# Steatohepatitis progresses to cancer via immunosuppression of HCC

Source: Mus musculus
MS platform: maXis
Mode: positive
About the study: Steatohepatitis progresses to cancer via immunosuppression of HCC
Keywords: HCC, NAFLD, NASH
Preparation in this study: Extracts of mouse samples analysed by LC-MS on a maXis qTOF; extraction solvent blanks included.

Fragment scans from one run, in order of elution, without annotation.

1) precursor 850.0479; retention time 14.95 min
major: 807.9996 / 850.0439
minor: 243.9359 / 252.9785 / 378.4123 / 559.2589 / 577.7708 / 675.9777 / 692.0549 / 741.0102 / 741.6259 / 807.8965 / 808.9969 / 809.9958

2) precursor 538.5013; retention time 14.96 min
major: 507.4947 / 510.0007 / 510.5042 / 519.0080
minor: 433.9468 / 471.7722 / 472.0110 / 473.9543 / 489.4880 / 498.4950 / 508.0118 / 510.9993 / 519.5177 / 536.9695

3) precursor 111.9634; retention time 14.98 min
major: 87.0027 / 96.0084
minor: 77.9977 / 78.9993 / 88.0042 / 90.9458 / 97.0081 / 98.0062 / 99.0128 / 99.9465 / 100.9443 / 106.0147 / 108.9568 / 109.9423

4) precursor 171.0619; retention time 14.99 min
major: 90.9469 / 131.9309 / 131.9775 / 148.9751 / 149.9604 / 150.9712 / 167.9718
minor: 108.9115 / 111.9818 / 113.9632 / 128.9512 / 130.0096 / 130.9649 / 132.9583

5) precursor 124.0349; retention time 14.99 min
major: 84.9573 / 90.9455 / 96.0435 / 99.9458 / 113.9635 / 116.9711 / 117.9572 / 121.9651
minor: 79.0184 / 80.0504 / 88.0225 / 100.9415 / 108.0455 / 109.9417

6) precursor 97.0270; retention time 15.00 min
major: 87.0025
minor: 77.9981 / 82.9950 / 84.0125 / 86.0041 / 86.9501 / 86.9780 / 87.0655 / 88.0005 / 88.9531 / 89.9402 / 90.9464 / 95.0105

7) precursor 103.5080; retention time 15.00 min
major: 79.0163 / 88.0209 / 90.9997 / 97.0257 / 99.0049
minor: 81.9162 / 84.9521 / 85.9462 / 91.0254 / 93.0226 / 100.0001 / 100.0326 / 101.0043 / 101.9492
